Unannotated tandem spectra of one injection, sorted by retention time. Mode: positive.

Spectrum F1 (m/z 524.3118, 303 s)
{"ms2": {"75.0436": 0.06,"115.0675": 0.07,"153.1249": 0.18,"162.0198": 0.07,"169.0452": 0.18,"187.0645": 0.07,"211.1292": 0.92,"229.1421": 0.09,"244.0129": 0.07,"290.1584": 0.10,"357.1898": 1.00,"381.2606": 0.58,"382.2567": 0.06,"416.2320": 0.07}}

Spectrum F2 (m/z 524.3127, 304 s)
{"ms2": {"153.1287": 0.18,"187.0590": 0.10,"201.0109": 0.13,"211.1303": 0.91,"245.0296": 0.12,"310.0424": 0.11,"313.0914": 0.10,"339.1700": 0.10,"357.1928": 1.00,"379.2610": 0.10,"380.2686": 0.15,"381.2592": 0.98,"409.1666": 0.10,"415.2376": 0.12}}

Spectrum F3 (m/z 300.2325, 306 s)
{"ms2": {"146.0625": 0.02,"158.0607": 0.02,"159.0675": 0.20,"160.0739": 0.02,"168.0812": 0.01,"172.0750": 0.11,"173.0802": 0.02,"175.0630": 0.01,"184.0746": 0.14,"185.0823": 0.09,"186.0894": 0.02,"198.0904": 0.02,"298.2173": 0.46,"300.2328": 1.00}}

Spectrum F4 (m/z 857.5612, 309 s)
{"ms2": {"95.0469": 0.02,"153.1237": 0.03,"187.0561": 0.03,"211.1286": 0.09,"276.8411": 0.03,"353.2291": 0.04,"357.1862": 0.14,"358.1910": 0.03,"381.2626": 0.13,"527.3196": 1.00,"528.3212": 0.32,"529.3248": 0.10,"555.2142": 0.03,"575.2776": 0.04}}

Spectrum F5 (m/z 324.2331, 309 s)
{"ms2": {"70.0659": 0.10,"159.0661": 0.28,"160.0755": 0.12,"172.0751": 0.88,"184.0756": 0.52,"185.0824": 0.20,"190.0353": 0.14,"196.0716": 0.10,"198.0910": 0.36,"199.0927": 0.15,"201.1039": 0.10,"211.0934": 0.12,"322.2026": 0.09,"324.2329": 1.00}}

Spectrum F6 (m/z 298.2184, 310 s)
{"ms2": {"158.0639": 0.02,"159.0673": 0.27,"160.0733": 0.04,"168.0784": 0.05,"169.0834": 0.02,"172.0750": 0.20,"173.0826": 0.04,"184.0763": 0.45,"185.0826": 0.19,"186.0887": 0.11,"187.0934": 0.02,"198.0909": 0.05,"199.0990": 0.02,"298.2175": 1.00}}

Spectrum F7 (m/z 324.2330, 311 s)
{"ms2": {"159.0671": 0.34,"160.0694": 0.23,"170.0602": 0.14,"172.0750": 1.00,"173.0870": 0.11,"182.1015": 0.11,"184.0747": 0.47,"185.0856": 0.12,"186.0888": 0.11,"190.0317": 0.09,"198.0897": 0.40,"199.0883": 0.22,"210.0888": 0.10,"324.2346": 0.66}}

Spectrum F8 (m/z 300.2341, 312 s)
{"ms2": {"158.0603": 0.01,"159.0685": 0.17,"160.0716": 0.03,"168.0801": 0.02,"172.0755": 0.14,"173.0782": 0.03,"184.0750": 0.16,"185.0820": 0.09,"186.0883": 0.04,"198.0884": 0.02,"298.2188": 0.37,"300.2336": 1.00}}

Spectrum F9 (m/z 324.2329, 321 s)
{"ms2": {"159.0680": 0.28,"172.0750": 0.52,"173.0819": 0.12,"182.0940": 0.04,"184.0751": 0.21,"185.0847": 0.08,"186.0889": 0.08,"198.0905": 0.27,"199.0959": 0.05,"200.1035": 0.04,"210.0909": 0.03,"212.1024": 0.04,"225.1100": 0.07,"324.2307": 1.00}}

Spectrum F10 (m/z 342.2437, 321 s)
{"ms2": {"146.0686": 0.06,"159.0643": 0.23,"160.0761": 0.10,"162.0558": 0.07,"172.0764": 0.17,"175.0639": 0.07,"184.0700": 0.16,"185.0857": 0.08,"196.0697": 0.14,"198.0928": 0.07,"239.1263": 0.08,"325.2414": 0.07,"340.2252": 0.25,"342.2417": 1.00}}

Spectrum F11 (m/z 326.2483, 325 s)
{"ms2": {"120.0548": 0.09,"146.0248": 0.11,"151.1110": 0.06,"159.0631": 0.31,"160.0705": 0.06,"172.0739": 0.25,"173.0757": 0.05,"177.0450": 0.06,"184.0720": 0.14,"198.0925": 0.06,"240.1355": 0.07,"242.1547": 0.07,"324.2269": 0.23,"326.2491": 1.00}}

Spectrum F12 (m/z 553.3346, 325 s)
{"ms2": {"170.0518": 0.12,"173.1160": 0.09,"187.0472": 0.08,"211.1268": 0.53,"212.1270": 0.08,"258.1517": 0.09,"278.2744": 0.08,"357.1884": 0.72,"358.1897": 0.20,"368.7113": 0.08,"407.2796": 0.71,"408.2819": 0.30,"409.2884": 0.37,"553.3357": 1.00}}

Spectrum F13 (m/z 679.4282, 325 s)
{"ms2": {"85.0291": 0.23,"107.0863": 0.20,"125.0997": 0.13,"135.1177": 0.25,"153.0611": 0.13,"153.1265": 1.00,"163.1445": 0.37,"171.1387": 0.66,"181.1581": 0.68,"199.1700": 0.68,"202.0879": 0.13,"217.1757": 0.18,"257.1014": 0.15,"293.1199": 0.18}}

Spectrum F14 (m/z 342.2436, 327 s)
{"ms2": {"158.0557": 0.05,"159.0662": 0.19,"160.0742": 0.06,"162.0555": 0.06,"172.0748": 0.22,"175.0640": 0.07,"184.0741": 0.08,"185.0834": 0.08,"200.1055": 0.07,"226.1230": 0.06,"244.1429": 0.06,"324.2331": 0.11,"340.2267": 0.18,"342.2453": 1.00}}

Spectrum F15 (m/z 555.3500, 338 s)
{"ms2": {"211.1291": 0.32,"212.1313": 0.06,"237.1487": 0.11,"239.1614": 0.10,"357.1913": 0.35,"384.2060": 0.06,"385.2218": 0.16,"386.2252": 0.06,"407.2715": 0.17,"409.2900": 0.33,"410.2903": 0.06,"465.2469": 0.06,"553.3384": 0.29,"555.3485": 1.00}}

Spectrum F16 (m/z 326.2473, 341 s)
{"ms2": {"120.0429": 0.09,"159.0670": 0.22,"172.0676": 0.20,"173.0738": 0.10,"175.0669": 0.07,"180.0439": 0.08,"184.0751": 0.15,"185.0820": 0.10,"186.0892": 0.12,"198.0916": 0.21,"273.1305": 0.08,"313.1138": 0.09,"324.2302": 0.08,"326.2468": 1.00}}

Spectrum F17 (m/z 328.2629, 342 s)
{"ms2": {"90.0317": 0.08,"95.0779": 0.08,"159.0669": 0.26,"167.0644": 0.08,"168.0826": 0.11,"172.0725": 0.28,"173.0792": 0.09,"175.0587": 0.14,"184.0756": 0.29,"214.1445": 0.08,"254.1934": 0.09,"258.0698": 0.09,"326.2456": 0.86,"328.2580": 1.00}}

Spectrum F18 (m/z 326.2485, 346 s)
{"ms2": {"158.0611": 0.04,"159.0650": 0.11,"160.0708": 0.04,"168.0735": 0.06,"172.0737": 0.18,"183.0676": 0.05,"184.0741": 0.21,"185.0871": 0.11,"190.0320": 0.07,"193.0359": 0.05,"199.1002": 0.04,"214.1328": 0.04,"279.0304": 0.05,"326.2499": 1.00}}

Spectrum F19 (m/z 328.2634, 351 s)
{"ms2": {"74.0094": 0.06,"146.0536": 0.06,"159.0649": 0.30,"159.9902": 0.07,"160.0709": 0.05,"172.0717": 0.14,"175.0637": 0.05,"184.0763": 0.10,"185.0793": 0.08,"186.0874": 0.09,"200.0998": 0.06,"254.1127": 0.08,"326.2536": 0.14,"328.2667": 1.00}}

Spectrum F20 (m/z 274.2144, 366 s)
{"ms2": {"134.0543": 0.06,"159.0726": 0.07,"160.0675": 0.06,"172.0745": 0.13,"174.0769": 0.06,"175.0680": 0.11,"178.0479": 0.06,"186.0488": 0.06,"244.1717": 0.09,"258.1833": 0.34,"259.1897": 0.20,"270.1885": 0.08,"272.2050": 0.13,"274.2140": 1.00}}

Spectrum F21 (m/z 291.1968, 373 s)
{"ms2": {"133.0457": 0.05,"147.0696": 0.09,"159.0642": 0.05,"160.0707": 0.08,"175.0633": 0.17,"176.0669": 0.11,"177.0634": 0.05,"185.0738": 0.05,"189.0753": 0.13,"196.0806": 0.06,"288.1974": 0.48,"289.0438": 0.04,"289.2013": 1.00}}

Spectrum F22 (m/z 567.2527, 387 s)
{"ms2": {"97.1024": 0.07,"121.1001": 0.07,"182.0427": 0.11,"220.1626": 0.06,"282.1479": 0.09,"294.0626": 1.00,"295.0655": 0.23,"299.2188": 0.07,"327.0470": 0.08,"409.2660": 0.07,"451.2041": 0.07,"490.7013": 0.07,"523.2426": 0.07,"567.2523": 0.19}}

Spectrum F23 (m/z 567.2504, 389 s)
{"ms2": {"139.1050": 0.06,"163.1578": 0.07,"251.0363": 0.08,"259.1360": 0.08,"266.0700": 0.09,"267.0321": 0.08,"283.1872": 0.06,"286.1878": 0.06,"294.0623": 1.00,"295.0619": 0.23,"353.0200": 0.06,"376.8214": 0.07,"477.3093": 0.08,"567.2452": 0.34}}

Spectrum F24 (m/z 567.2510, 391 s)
{"ms2": {"121.0997": 0.12,"217.1928": 0.06,"265.2473": 0.05,"267.0234": 0.06,"272.1515": 0.05,"286.1926": 0.05,"294.0599": 1.00,"295.0569": 0.26,"296.0819": 0.06,"306.1262": 0.07,"327.0395": 0.07,"368.3313": 0.05,"565.5029": 0.05,"567.2460": 0.45}}

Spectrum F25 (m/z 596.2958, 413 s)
{"ms2": {"186.0928": 0.13,"260.1620": 0.11,"271.1951": 0.09,"286.1759": 0.11,"287.1795": 0.11,"314.2046": 0.23,"319.3472": 0.12,"358.1267": 0.11,"388.8546": 0.10,"391.8519": 0.14,"437.2575": 0.09,"497.2723": 0.10,"537.4092": 0.11,"596.2900": 1.00}}

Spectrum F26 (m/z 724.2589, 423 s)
{"ms2": {"333.0390": 0.03,"415.1098": 0.05,"433.1220": 0.04,"551.3173": 0.02,"667.2006": 0.11,"668.2025": 0.02,"669.1987": 0.03,"683.2347": 0.47,"684.2382": 0.16,"685.2309": 0.20,"685.4377": 1.00,"686.2360": 0.10,"686.4383": 0.30,"703.4462": 0.02}}

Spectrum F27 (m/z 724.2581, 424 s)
{"ms2": {"241.1948": 0.03,"359.0504": 0.03,"415.1120": 0.03,"417.1062": 0.04,"627.1713": 0.03,"667.2021": 0.06,"668.2205": 0.03,"683.2394": 0.41,"684.2417": 0.11,"685.2372": 0.19,"685.4416": 1.00,"686.2377": 0.03,"686.4445": 0.34,"687.4350": 0.03}}

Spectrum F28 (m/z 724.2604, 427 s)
{"ms2": {"667.2060": 0.03,"683.2349": 0.12,"684.2390": 0.05,"685.2296": 0.08,"685.4393": 1.00,"686.4393": 0.24}}

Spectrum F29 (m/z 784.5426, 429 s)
{"ms2": {"122.0971": 1.00,"123.0940": 0.25,"124.0911": 0.06,"125.0743": 0.03,"400.3025": 0.05,"409.3308": 0.05,"495.2792": 0.10,"551.3284": 0.05,"607.3970": 0.04,"663.4597": 0.06,"685.4182": 0.04}}

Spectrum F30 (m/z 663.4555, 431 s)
{"ms2": {"327.0826": 0.07,"363.1740": 0.07,"383.1388": 0.47,"384.1458": 0.11,"439.2054": 0.56,"440.2063": 0.15,"495.2652": 0.98,"496.2689": 0.32,"497.2682": 0.07,"551.3294": 1.00,"552.3291": 0.31,"553.3303": 0.06,"607.3916": 0.32,"608.4036": 0.13}}

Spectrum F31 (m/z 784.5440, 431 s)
{"ms2": {"118.0890": 0.05,"122.0966": 1.00,"123.0969": 0.33,"123.8654": 0.06,"124.0906": 0.13,"125.1099": 0.04,"175.1097": 0.05,"227.8517": 0.04,"454.2152": 0.05,"495.2665": 0.05,"537.3973": 0.04,"552.3350": 0.04,"607.3952": 0.07,"753.0057": 0.04}}

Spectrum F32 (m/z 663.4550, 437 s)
{"ms2": {"327.0750": 0.12,"328.0771": 0.05,"383.1372": 0.40,"384.1394": 0.09,"439.2001": 0.52,"440.1989": 0.26,"495.2640": 1.00,"496.2656": 0.32,"497.2638": 0.07,"551.3246": 0.63,"552.3262": 0.24,"553.3223": 0.07,"607.3902": 0.25,"608.3901": 0.10}}

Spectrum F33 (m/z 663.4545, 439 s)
{"ms2": {"149.0960": 0.04,"251.0424": 0.06,"307.0974": 0.04,"327.0827": 0.11,"383.1378": 0.38,"439.2023": 0.55,"440.2079": 0.28,"495.2633": 1.00,"496.2613": 0.30,"497.2846": 0.08,"551.3242": 0.63,"552.3329": 0.19,"607.3929": 0.32,"608.3953": 0.09}}

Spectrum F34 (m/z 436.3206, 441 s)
{"ms2": {"186.0718": 0.03,"311.3116": 0.04,"338.1961": 0.03,"351.2131": 0.03,"380.2728": 0.05,"381.2345": 0.03,"406.2771": 0.04,"407.2943": 0.03,"420.2899": 0.11,"421.2925": 0.11,"433.2954": 0.03,"434.3575": 0.03,"436.3199": 1.00}}

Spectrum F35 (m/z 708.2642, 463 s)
{"ms2": {"299.0197": 0.14,"317.0388": 0.06,"333.0598": 0.06,"335.0642": 0.04,"383.0797": 0.08,"433.1202": 0.06,"651.2032": 0.12,"653.2063": 0.05,"667.2380": 1.00,"668.2399": 0.30,"669.2336": 0.42,"670.2314": 0.13,"685.2484": 0.06,"687.2499": 0.04}}

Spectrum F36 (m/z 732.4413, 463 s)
{"ms2": {"159.0637": 0.08,"198.0931": 0.17,"258.1552": 0.10,"260.1646": 0.06,"286.1820": 0.07,"338.1151": 0.08,"426.1843": 0.06,"452.1948": 0.10,"470.2071": 0.16,"508.2502": 0.10,"526.2693": 0.77,"527.2739": 0.26,"676.3776": 0.17,"732.4377": 1.00}}

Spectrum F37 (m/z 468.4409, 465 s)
{"ms2": {"84.0801": 0.16,"102.0895": 0.07,"161.9560": 0.07,"223.0864": 0.06,"260.1543": 0.07,"311.2967": 0.49,"312.3021": 0.08,"328.3222": 0.23,"329.3372": 0.12,"368.3530": 1.00,"369.3599": 0.21,"370.3556": 0.06,"466.4233": 0.06,"468.4347": 0.58}}

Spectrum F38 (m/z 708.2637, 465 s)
{"ms2": {"225.0710": 0.10,"287.1824": 0.14,"333.0592": 0.09,"401.0772": 0.12,"434.1086": 0.14,"539.1257": 0.10,"551.4090": 0.09,"584.2283": 0.11,"651.2104": 0.41,"667.2440": 1.00,"668.2521": 0.24,"669.2349": 0.28,"670.2510": 0.12,"671.2455": 0.10}}

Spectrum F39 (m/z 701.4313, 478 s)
{"ms2": {"135.0018": 0.05,"200.1998": 0.05,"204.0966": 0.07,"226.9553": 0.13,"244.1440": 0.07,"259.1477": 0.05,"294.9674": 0.05,"343.2107": 0.07,"360.2805": 0.06,"599.5178": 0.05,"618.3922": 0.07,"685.3875": 0.04,"698.4652": 0.05,"701.4318": 1.00}}

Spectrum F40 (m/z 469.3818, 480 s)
{"ms2": {"95.0908": 0.09,"102.0894": 0.26,"104.9689": 0.12,"158.9684": 0.13,"260.1643": 0.12,"287.1718": 0.48,"311.2960": 0.74,"312.2992": 0.17,"328.3313": 0.12,"368.3555": 1.00,"369.3529": 0.27,"377.0335": 0.07,"466.5526": 0.15,"467.5444": 0.11}}

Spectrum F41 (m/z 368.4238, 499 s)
{"ms2": {"368.1819": 0.05,"368.4278": 1.00}}

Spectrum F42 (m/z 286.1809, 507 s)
{"ms2": {"147.0695": 0.21,"159.0699": 0.11,"160.0747": 0.05,"172.0786": 0.05,"174.0522": 0.08,"175.0621": 0.63,"176.0687": 0.11,"183.0683": 0.08,"186.0568": 0.74,"187.0595": 0.16,"188.0663": 0.19,"200.0806": 0.07,"270.1907": 0.09,"286.1838": 1.00}}

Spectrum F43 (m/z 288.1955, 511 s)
{"ms2": {"144.0419": 0.12,"147.1181": 0.07,"175.0634": 0.23,"176.0721": 0.12,"186.0540": 0.17,"187.0589": 0.13,"188.0659": 0.12,"198.0916": 0.10,"200.1082": 0.09,"212.0851": 0.05,"214.0762": 0.07,"235.1536": 0.08,"286.1739": 0.36,"288.1916": 1.00}}

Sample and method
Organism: Pseudomonas aeruginosa
Acquired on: microTOF LC
Extract: ethyl acetate/methanol
Strain: PA14
Genotype: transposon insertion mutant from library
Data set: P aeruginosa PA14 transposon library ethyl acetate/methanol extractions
